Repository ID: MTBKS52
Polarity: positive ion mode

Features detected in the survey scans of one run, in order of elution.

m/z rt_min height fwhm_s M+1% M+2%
436.165 3.53 2.3e1 4 - -
154.981 3.53 1.0e1 3 - -
130.156 3.53 9.1e0 3 - -
141.959 3.54 3.3e1 6 - -
117.090 3.57 1.4e1 4 - -
127.075 3.57 1.2e1 4 - -
377.168 3.59 1.6e1 3 - -
680.066 3.59 9.1e0 3 - -
130.006 3.59 8.1e0 4 - -
694.063 3.60 3.7e1 3 51 -
603.125 3.61 2.7e1 3 - -
169.970 3.61 8.7e0 5 - -
158.002 3.62 1.8e1 5 - -
115.962 3.63 1.2e1 8 - -
457.108 3.63 1.1e1 6 - -
110.017 3.63 1.0e1 3 - -
436.167 3.64 4.2e1 5 - -
438.168 3.64 3.9e1 4 - -
130.156 3.64 1.7e1 3 - -
159.960 3.64 1.1e1 10 - -
177.050 3.65 5.5e1 4 - -
449.099 3.67 4.4e1 4 - -
565.139 3.67 1.1e1 4 - -
157.999 3.68 1.6e1 5 - -
130.963 3.70 4.9e1 27 - -
111.978 3.70 1.5e1 7 - -
186.953 3.70 3.3e1 23 - -
117.937 3.70 1.0e1 5 - -
401.152 3.71 5.2e1 3 - -
128.949 3.71 4.9e1 6 - -
743.194 3.71 3.0e1 3 - -
616.223 3.71 1.6e1 2 - -
145.931 3.71 1.2e1 6 - -
115.961 3.72 1.2e1 11 - -
100.505 3.72 1.1e1 5 - -
437.185 3.73 2.4e1 3 - -
110.012 3.73 9.1e0 5 - -
112.957 3.74 1.2e1 10 - -
112.011 3.74 1.1e1 8 - -
110.016 3.76 1.3e1 7 - -
245.183 3.78 1.8e1 3 - -
452.155 3.78 1.0e1 6 - -
461.089 3.79 1.6e1 4 - -
319.024 3.79 9.1e0 4 - -
680.049 3.80 5.4e1 4 - -
597.129 3.80 5.3e1 5 - -
1217.210 3.80 5.0e1 3 - -
1794.286 3.80 2.4e1 3 - -
925.103 3.80 1.3e1 3 - -
635.061 3.81 5.3e1 4 30 -
681.057 3.81 5.1e1 4 37 49
600.109 3.81 2.1e1 4 - -
724.031 3.81 2.1e1 3 - -
610.079 3.81 1.7e1 3 - -
608.585 3.81 4.1e1 4 - -
318.025 3.81 2.4e1 4 - -
111.019 3.82 2.9e1 8 - -
600.098 3.82 1.9e1 6 - -
157.997 3.82 1.4e1 4 - -
112.013 3.83 1.4e1 9 - -
207.061 3.83 1.3e1 4 - -
407.155 3.86 2.1e1 9 - -
422.145 3.88 4.1e1 3 - -
186.954 3.89 3.4e1 5 - -
341.133 3.89 2.1e1 3 - -
587.115 3.90 3.4e1 3 - -
157.997 3.90 1.5e1 4 - -
723.079 3.91 6.0e1 4 - -
618.055 3.91 1.0e1 3 - -
149.023 3.91 9.1e0 7 - -
1274.205 3.92 4.0e1 4 - -
627.136 3.92 2.5e1 5 - -
209.145 3.93 6.3e1 2 - -
614.418 3.93 2.9e1 2 - -
754.052 3.93 1.0e1 3 - -
609.135 3.94 4.4e1 4 - -
667.067 3.94 3.2e1 3 - -
153.126 3.94 1.0e1 3 - -
515.124 3.95 5.7e1 3 - -
159.958 3.95 1.3e1 6 - -
145.929 3.97 1.5e1 4 - -
114.965 3.98 9.2e0 5 - -
128.951 3.99 4.9e1 15 - -
141.956 3.99 3.0e1 10 - -
171.985 3.99 1.1e1 5 - -
111.975 4.00 2.2e1 3 - -
100.508 4.00 8.1e0 6 - -
110.014 4.01 1.4e1 10 - -
115.961 4.01 1.2e1 4 - -
117.930 4.03 8.1e0 3 - -
357.103 4.03 2.5e1 4 - -
664.056 4.07 5.6e1 6 - -
1186.208 4.07 1.9e1 3 - -
621.070 4.07 1.1e1 3 - -
727.191 4.08 1.3e1 4 - -
478.552 4.08 2.2e1 3 - -
1297.191 4.08 1.6e1 2 - -
434.005 4.09 4.7e1 5 37 -
925.187 4.09 2.8e1 3 - -
434.013 4.10 6.0e1 3 29 -
611.152 4.11 5.2e1 4 - -
548.021 4.12 1.3e1 3 - -
151.036 4.14 5.5e1 2 - -
447.073 4.14 1.4e1 4 - -
111.015 4.14 3.1e1 23 - -
618.048 4.15 2.4e1 3 - -
610.247 4.16 2.5e1 4 - -
158.001 4.16 1.4e1 4 - -
588.122 4.16 1.1e1 4 - -
568.151 4.17 3.7e1 4 - -
130.963 4.20 4.2e1 9 - -
112.013 4.20 1.2e1 4 - -
156.966 4.21 1.2e1 3 - -
110.015 4.22 1.2e1 5 - -
115.963 4.25 1.2e1 7 - -
126.954 4.25 9.1e0 3 - -
141.953 4.26 2.9e1 11 - -
237.183 4.27 4.2e1 3 - -
111.978 4.27 1.3e1 3 - -
151.028 4.27 9.4e0 4 - -
449.100 4.28 2.4e1 4 - -
145.928 4.28 1.4e1 8 - -
650.080 4.29 4.2e1 3 - -
597.809 4.30 2.9e1 4 - -
1211.287 4.30 2.2e1 4 - -
435.208 4.31 1.5e1 2 - -
102.018 4.31 9.1e0 6 - -
149.951 4.31 8.8e0 5 - -
141.957 4.33 3.6e1 7 - -
157.998 4.37 1.6e1 6 - -
741.177 4.37 9.1e0 5 - -
111.978 4.38 1.8e1 5 - -
179.070 4.39 4.4e1 5 - -
197.077 4.39 3.1e1 3 - -
337.047 4.39 2.4e1 4 - -
596.145 4.40 4.7e1 4 - -
809.169 4.41 5.2e1 3 - -
1411.337 4.42 3.2e1 2 - -
664.062 4.42 2.6e1 5 - -
373.236 4.42 1.6e1 5 - -
649.136 4.42 1.6e1 2 - -
657.154 4.42 1.4e1 3 - -
340.049 4.43 2.3e1 3 - -
1271.298 4.44 2.3e1 3 - -
143.953 4.45 1.0e1 4 - -
341.047 4.45 9.1e0 4 - -
110.017 4.47 1.2e1 10 - -
804.429 4.48 1.2e1 4 - -
111.977 4.49 1.5e1 4 - -
737.058 4.50 2.7e1 3 - -
737.388 4.50 1.5e1 4 - -
169.973 4.50 1.0e1 3 - -
110.013 4.51 1.5e1 12 - -
115.966 4.51 1.2e1 5 - -
654.116 4.52 1.6e1 5 - -
171.988 4.52 1.3e1 7 - -
403.149 4.52 9.1e0 5 - -
130.964 4.53 5.5e1 12 - -
145.933 4.53 1.3e1 5 - -
715.120 4.54 2.5e1 3 - -
597.137 4.55 1.1e1 4 - -
113.962 4.56 5.7e1 25 - -
112.957 4.56 1.2e1 7 - -
114.966 4.56 1.1e1 4 - -
115.960 4.57 1.8e1 5 - -
112.013 4.57 1.8e1 11 - -
139.023 4.57 9.8e0 4 - -
100.506 4.59 1.3e1 11 - -
496.214 4.59 1.3e1 3 - -
787.180 4.60 3.9e1 2 - -
169.970 4.60 1.7e1 4 - -
156.970 4.61 1.3e1 7 - -
154.981 4.62 1.0e1 3 - -
159.963 4.62 8.1e0 3 - -
340.064 4.64 4.5e1 5 - -
356.217 4.64 2.8e1 3 - -
115.965 4.64 1.3e1 3 - -
578.135 4.64 9.1e0 3 - -
610.151 4.66 8.1e0 6 - -
520.181 4.67 6.2e1 4 51 13
609.141 4.67 1.2e1 5 - -
114.966 4.68 1.3e1 6 - -
139.986 4.71 1.1e1 3 - -
117.935 4.72 1.3e1 7 - -
464.114 4.73 3.8e1 3 - -
145.924 4.73 1.5e1 16 - -
143.954 4.73 1.2e1 7 - -
186.951 4.74 3.3e1 7 - -
111.981 4.74 2.0e1 6 - -
126.959 4.76 1.1e1 4 - -
128.946 4.79 4.7e1 6 - -
159.959 4.79 1.6e1 2 - -
115.964 4.80 1.5e1 3 - -
595.151 4.81 2.5e1 9 - -
577.135 4.81 2.1e1 6 - -
165.055 4.83 1.1e1 4 - -
111.976 4.84 1.6e1 3 - -
678.068 4.85 3.8e1 3 - -
157.995 4.85 1.4e1 3 - -
815.160 4.86 2.5e1 4 - -
816.181 4.86 1.7e1 2 - -
775.181 4.87 5.6e1 5 - -
177.051 4.87 5.5e1 5 - -
812.650 4.87 2.9e1 3 - -
1594.319 4.87 2.8e1 3 - -
679.076 4.87 2.8e1 4 - -
809.132 4.87 1.8e1 4 - -
1596.318 4.87 1.7e1 4 - -
1565.347 4.87 1.6e1 4 - -
794.162 4.88 5.2e1 3 - -
813.163 4.88 3.0e1 6 - -
413.056 4.88 2.9e1 2 - -
1625.310 4.88 2.8e1 4 - -
798.162 4.88 2.3e1 4 - -
797.645 4.88 2.2e1 4 - -
914.093 4.88 1.0e1 4 - -
625.150 4.89 1.7e1 4 - -
112.957 4.90 1.2e1 4 - -
385.115 4.92 5.2e1 4 - -
301.068 4.92 3.9e1 5 - -
852.261 4.93 9.1e0 3 - -
117.932 4.94 1.1e1 8 - -
596.286 4.95 9.3e0 4 - -
207.063 4.96 3.7e1 4 - -
717.182 4.96 1.3e1 3 - -
115.966 4.97 1.7e1 7 - -
182.186 4.98 3.9e1 5 - -
495.124 4.98 1.0e1 3 - -
186.952 5.01 3.5e1 16 - -
169.973 5.01 1.4e1 5 - -
671.178 5.01 4.5e1 4 - -
114.964 5.01 8.2e0 5 - -
110.016 5.02 1.5e1 4 - -
154.979 5.02 1.2e1 4 - -
771.188 5.04 3.4e1 4 - -
545.188 5.04 1.0e1 6 - -
655.177 5.06 3.4e1 4 - -
331.069 5.06 2.0e1 4 - -
237.107 5.07 1.5e1 2 - -
114.970 5.07 1.5e1 4 - -
589.185 5.07 1.1e1 3 - -
139.990 5.07 1.0e1 5 - -
594.249 5.08 3.1e1 9 - -
145.935 5.08 1.2e1 2 - -
689.182 5.08 1.1e1 2 - -
112.012 5.09 2.4e1 11 - -
156.964 5.09 1.1e1 6 - -
100.504 5.09 1.1e1 6 - -
128.949 5.10 6.0e1 62 - -
347.067 5.10 3.2e1 4 - -
112.955 5.10 1.7e1 8 - -
115.961 5.11 1.6e1 5 - -
595.160 5.13 4.1e1 3 - -
569.180 5.13 4.0e1 2 - -
570.169 5.13 1.5e1 3 - -
787.190 5.14 3.0e1 4 - -
169.973 5.15 1.9e1 4 - -
114.967 5.15 1.1e1 4 - -
171.990 5.18 1.3e1 5 - -
112.015 5.20 1.8e1 7 - -
433.110 5.20 1.7e1 3 - -
503.180 5.20 1.1e1 4 - -
478.285 5.20 9.1e0 3 - -
495.270 5.21 9.1e0 3 - -
156.964 5.22 1.1e1 5 - -
130.960 5.23 4.8e1 4 - -
111.978 5.23 1.5e1 6 - -
169.978 5.23 1.4e1 4 - -
247.973 5.24 1.4e1 3 - -
141.951 5.26 3.0e1 4 - -
1007.214 5.29 2.7e1 4 - -
111.983 5.29 1.8e1 4 - -
186.951 5.30 3.7e1 7 - -
546.029 5.30 1.8e1 4 - -
154.978 5.30 1.6e1 4 - -
145.925 5.30 1.4e1 3 - -
525.119 5.31 3.0e1 3 - -
757.189 5.31 3.0e1 4 - -
590.062 5.31 2.9e1 4 - -
771.208 5.31 2.7e1 6 - -
830.166 5.31 2.3e1 3 - -
115.964 5.31 1.6e1 8 - -
522.223 5.32 2.5e1 4 - -
111.976 5.34 1.9e1 5 - -
149.950 5.34 1.2e1 3 - -
139.990 5.34 1.0e1 4 - -
115.957 5.35 1.2e1 4 - -
128.949 5.37 5.7e1 9 - -
159.956 5.38 1.7e1 8 - -
836.247 5.39 1.0e1 4 - -
112.016 5.39 1.9e1 3 - -
145.923 5.39 1.8e1 8 - -
185.110 5.39 1.7e1 3 - -
186.954 5.40 4.5e1 5 - -
114.969 5.40 1.4e1 5 - -
110.014 5.42 1.3e1 4 - -
143.955 5.42 1.0e1 3 - -
112.953 5.45 1.6e1 5 - -
117.930 5.46 8.3e0 10 - -
186.951 5.48 4.7e1 3 - -
659.179 5.48 2.7e1 4 - -
744.202 5.50 3.8e1 5 - -
111.983 5.51 2.3e1 9 - -
745.187 5.52 6.5e1 4 - -
331.074 5.52 2.4e1 4 - -
158.002 5.52 1.2e1 6 - -
154.984 5.52 9.1e0 6 - -
112.012 5.53 2.4e1 9 - -
789.128 5.53 1.1e1 3 - -
759.190 5.54 5.0e1 4 - -
711.177 5.54 3.1e1 6 - -
754.242 5.55 4.4e1 4 - -
145.931 5.55 1.7e1 4 - -
110.016 5.56 2.1e1 7 - -
790.127 5.56 9.1e0 4 - -
141.959 5.56 3.5e1 6 - -
149.947 5.56 1.0e1 6 - -
715.173 5.57 3.0e1 4 - -
258.879 5.59 8.1e0 4 - -
186.952 5.60 4.8e1 4 - -
716.169 5.61 8.1e0 6 - -
102.012 5.62 1.2e1 6 - -
128.949 5.64 6.1e1 25 - -
719.200 5.65 5.5e1 4 - -
111.516 5.65 8.1e0 4 - -
659.174 5.66 3.2e1 4 - -
100.504 5.66 1.3e1 12 - -
519.238 5.66 1.1e1 4 - -
112.950 5.68 1.0e1 7 - -
115.963 5.69 1.8e1 10 - -
159.959 5.70 1.6e1 10 - -
997.257 5.70 9.1e0 5 - -
141.953 5.71 3.3e1 10 - -
741.186 5.71 1.4e1 4 - -
711.175 5.72 1.9e1 3 - -
145.922 5.72 1.5e1 3 - -
771.199 5.74 5.7e1 3 - -
112.012 5.75 2.6e1 10 - -
303.884 5.78 1.1e1 3 - -
271.193 5.78 1.0e1 2 - -
579.116 5.81 5.5e1 5 - -
236.154 5.81 1.0e1 3 - -
115.964 5.82 1.6e1 9 - -
557.147 5.83 6.5e1 5 - -
110.011 5.83 1.6e1 7 - -
112.011 5.84 2.6e1 3 - -
113.961 5.86 6.2e1 98 - -
169.975 5.86 1.5e1 5 - -
141.958 5.88 4.4e1 10 - -
110.014 5.88 1.9e1 6 - -
139.033 5.90 2.4e1 6 - -
100.505 5.90 1.6e1 8 - -
237.953 5.92 3.1e1 4 - -
149.949 5.92 1.3e1 9 - -
159.967 5.92 1.0e1 6 - -
112.013 5.93 1.8e1 3 - -
1471.615 5.95 1.3e1 5 - -
126.955 5.97 1.3e1 3 - -
130.965 6.00 5.5e1 9 - -
159.962 6.00 1.8e1 2 - -
111.978 6.01 2.4e1 7 - -
171.994 6.01 1.4e1 5 - -
186.953 6.03 5.0e1 10 - -
115.966 6.03 1.3e1 7 - -
100.508 6.05 1.4e1 4 - -
111.518 6.05 9.1e0 5 - -
699.178 6.05 5.1e1 3 - -
700.168 6.05 2.3e1 5 - -
469.098 6.05 1.6e1 4 - -
241.882 6.05 1.2e1 3 - -
156.959 6.07 9.1e0 6 - -
659.178 6.08 2.7e1 5 - -
157.997 6.08 1.7e1 8 - -
139.981 6.08 1.1e1 6 - -
169.974 6.09 1.2e1 4 - -
159.958 6.10 1.7e1 4 - -
353.082 6.10 1.2e1 7 - -
115.966 6.11 1.4e1 5 - -
114.967 6.11 1.3e1 7 - -
117.934 6.11 1.2e1 3 - -
126.959 6.11 8.1e0 4 - -
711.170 6.14 1.0e1 4 - -
158.001 6.16 1.7e1 6 - -
208.935 6.16 8.1e0 8 - -
141.955 6.17 3.7e1 12 - -
112.953 6.19 1.2e1 5 - -
111.980 6.20 2.9e1 6 - -
184.972 6.20 1.2e1 3 - -
823.310 6.22 2.0e1 4 - -
130.963 6.23 6.6e1 25 - -
156.963 6.23 1.4e1 7 - -
557.158 6.24 3.6e1 4 - -
112.012 6.24 2.8e1 16 - -
156.958 6.24 1.3e1 4 - -
110.016 6.27 2.3e1 10 - -
145.926 6.27 1.6e1 7 - -
169.969 6.27 1.8e1 4 - -
141.956 6.31 3.3e1 9 - -
179.143 6.33 2.2e1 4 - -
714.275 6.33 1.4e1 5 - -
